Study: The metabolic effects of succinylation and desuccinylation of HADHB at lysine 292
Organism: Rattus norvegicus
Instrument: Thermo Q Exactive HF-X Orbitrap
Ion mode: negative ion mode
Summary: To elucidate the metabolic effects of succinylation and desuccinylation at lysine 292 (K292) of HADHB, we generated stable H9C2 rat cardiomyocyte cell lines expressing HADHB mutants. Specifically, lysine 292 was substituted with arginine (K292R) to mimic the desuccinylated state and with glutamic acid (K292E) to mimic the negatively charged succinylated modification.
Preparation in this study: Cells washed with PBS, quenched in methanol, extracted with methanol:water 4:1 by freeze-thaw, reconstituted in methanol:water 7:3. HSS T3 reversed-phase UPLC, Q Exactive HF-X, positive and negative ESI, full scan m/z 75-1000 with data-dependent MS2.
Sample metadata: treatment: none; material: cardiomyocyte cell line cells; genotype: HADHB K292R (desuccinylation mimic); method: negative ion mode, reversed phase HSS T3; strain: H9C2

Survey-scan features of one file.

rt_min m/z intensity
8.00 321.209 5.4e5
8.01 130.040 6.5e6
8.01 225.089 2.1e6
8.01 198.078 2.1e6
8.01 182.988 1.7e6
8.01 237.089 1.4e6
8.01 399.311 1.4e6
8.01 122.035 1.2e6
8.01 148.051 1.2e6
8.01 252.100 9.9e5
8.01 352.185 9.6e5
8.01 143.035 7.8e5
8.01 183.004 7.1e5
8.03 89.023 5.4e6
8.03 157.051 4.7e6
8.03 118.040 4.1e6
8.03 133.051 4.1e6
8.03 171.067 3.5e6
8.03 120.056 3.2e6
8.03 92.024 3.1e6
8.03 132.055 3.0e6
8.03 186.077 2.9e6
8.03 90.009 2.9e6
8.03 147.067 2.5e6
8.03 121.051 2.4e6
8.03 386.271 2.3e6
8.03 159.067 2.1e6
8.03 134.035 2.0e6
8.03 87.008 1.8e6
8.03 135.030 1.8e6
8.03 91.029 1.6e6
8.03 163.062 1.5e6
8.03 158.046 1.3e6
8.03 436.201 1.3e6
8.03 121.028 1.2e6
8.03 225.007 1.0e6
8.03 171.102 9.7e5
8.03 129.055 8.4e5
8.03 159.030 5.7e5
8.03 179.056 5.2e5
8.04 184.062 1.6e6
8.04 229.213 7.5e5
8.04 105.018 5.6e5
8.05 639.557 3.2e6
8.05 383.315 8.8e5
8.06 613.543 4.5e6
8.06 172.062 4.1e6
8.06 116.024 2.3e6
8.06 213.089 2.2e6
8.06 283.265 2.1e6
8.06 132.038 9.3e5
8.06 108.039 9.0e5
8.06 134.059 7.2e5
8.06 241.216 7.2e5
8.06 148.062 6.2e5
8.06 175.061 6.0e5
8.06 327.289 5.9e5
8.08 205.073 1.7e6
8.08 353.269 9.1e5
8.09 511.473 2.8e6
8.09 293.248 1.7e6
8.09 400.290 1.6e6
8.09 301.238 6.3e5
8.09 793.167 6.0e5
8.09 137.023 5.2e5
8.10 406.266 9.0e5
8.10 421.228 7.2e5
8.10 365.281 5.9e5
8.11 119.034 4.8e6
8.11 413.282 1.4e6
8.11 101.023 7.9e5
8.13 421.369 1.3e6
8.13 371.280 7.3e5
8.13 460.344 5.9e5
8.14 420.224 2.9e6
8.14 795.519 1.5e6
8.14 659.448 1.4e6
8.14 771.515 1.3e6
8.14 703.476 8.7e5
8.14 817.502 7.3e5
8.14 400.251 6.5e5
8.18 775.543 1.7e6
8.18 791.545 7.1e5
8.18 794.499 6.7e5
8.18 738.501 6.2e5
8.19 312.272 7.5e5
8.19 770.500 5.9e5
8.19 378.223 5.7e5
8.19 515.353 5.1e5
8.20 323.258 6.4e6
8.20 720.495 3.8e6
8.20 772.525 3.5e6
8.20 766.543 2.7e6
8.20 716.525 1.1e6
8.20 762.515 9.9e5
8.20 788.523 9.4e5
8.20 448.321 7.6e5
8.20 480.310 5.7e5
8.20 770.511 5.5e5
8.20 83.170 5.4e5
8.20 714.511 5.0e5
8.21 774.546 4.1e6
8.21 464.313 3.2e6
8.21 613.544 1.8e6
8.21 790.537 1.6e6
8.21 742.539 1.3e6
8.21 765.530 8.1e5
8.21 760.532 7.9e5
8.21 777.564 7.8e5
8.21 740.524 6.6e5
8.21 279.269 5.0e5
8.23 750.543 6.4e6
8.23 764.517 1.5e6
8.23 736.531 1.5e6
8.23 700.560 1.2e6
8.23 698.516 1.1e6
8.23 792.557 7.1e5
8.23 672.499 7.1e5
8.23 734.514 6.8e5
8.23 738.513 6.0e5
8.23 398.290 5.6e5
8.23 709.596 5.2e5
8.24 351.290 6.6e6
8.24 307.300 3.4e6
8.24 639.557 2.7e6
8.24 627.559 2.1e6
8.24 339.290 1.3e6
8.24 387.267 5.4e5
8.27 325.273 7.4e5
8.28 703.218 3.7e6
8.28 372.275 3.5e6
8.29 333.281 3.6e6
8.29 341.307 7.7e5
8.29 534.345 7.0e5
8.29 509.457 5.6e5
8.30 84.008 3.6e6
8.30 213.089 1.9e6
8.30 93.008 1.3e6
8.30 146.054 1.2e6
8.30 602.512 6.9e5
8.32 186.077 2.8e6
8.32 147.067 2.1e6
8.32 132.055 2.0e6
8.32 225.089 1.4e6
8.32 184.062 1.1e6
8.32 353.305 9.2e5
8.33 295.263 6.5e6
8.33 147.084 1.3e6
8.33 463.278 8.3e5
8.34 307.265 2.3e6
8.34 338.251 2.1e6
8.34 600.516 1.8e6
8.34 425.201 1.7e6
8.34 393.310 6.7e5
8.35 679.509 9.4e5
8.35 398.290 6.0e5
8.37 570.467 1.3e6
8.38 359.295 1.2e6
8.38 300.235 9.6e5
8.38 430.333 5.0e5
8.39 119.034 5.2e6
8.39 92.010 2.7e6
8.39 91.021 1.5e6
8.39 365.304 7.4e5
8.40 133.051 5.7e6
8.40 90.009 5.3e6
8.40 92.024 4.6e6
8.40 172.062 4.3e6
8.40 116.024 3.1e6
8.40 117.019 2.3e6
8.40 134.035 2.3e6
8.40 124.051 2.1e6
8.40 109.040 2.1e6
8.40 184.062 1.9e6
8.40 104.024 1.9e6
8.40 205.073 1.8e6
8.40 108.019 1.6e6
8.40 107.024 1.5e6
8.40 122.035 1.5e6
8.40 93.008 1.4e6
8.40 158.046 1.4e6
8.40 143.035 1.3e6
8.40 148.051 1.1e6
8.40 173.046 9.4e5
8.40 94.004 8.8e5
8.40 160.062 8.7e5
8.40 82.029 7.3e5
8.40 120.019 7.1e5
8.40 146.046 5.7e5
8.40 105.018 5.3e5
8.40 179.056 5.2e5
8.42 478.322 1.1e6
8.42 310.276 9.8e5
8.43 297.047 6.3e6
8.43 315.074 5.0e6
8.43 149.009 4.1e6
8.43 93.000 3.4e6
8.43 645.132 2.8e6
8.43 166.039 2.0e6
8.43 647.125 1.9e6
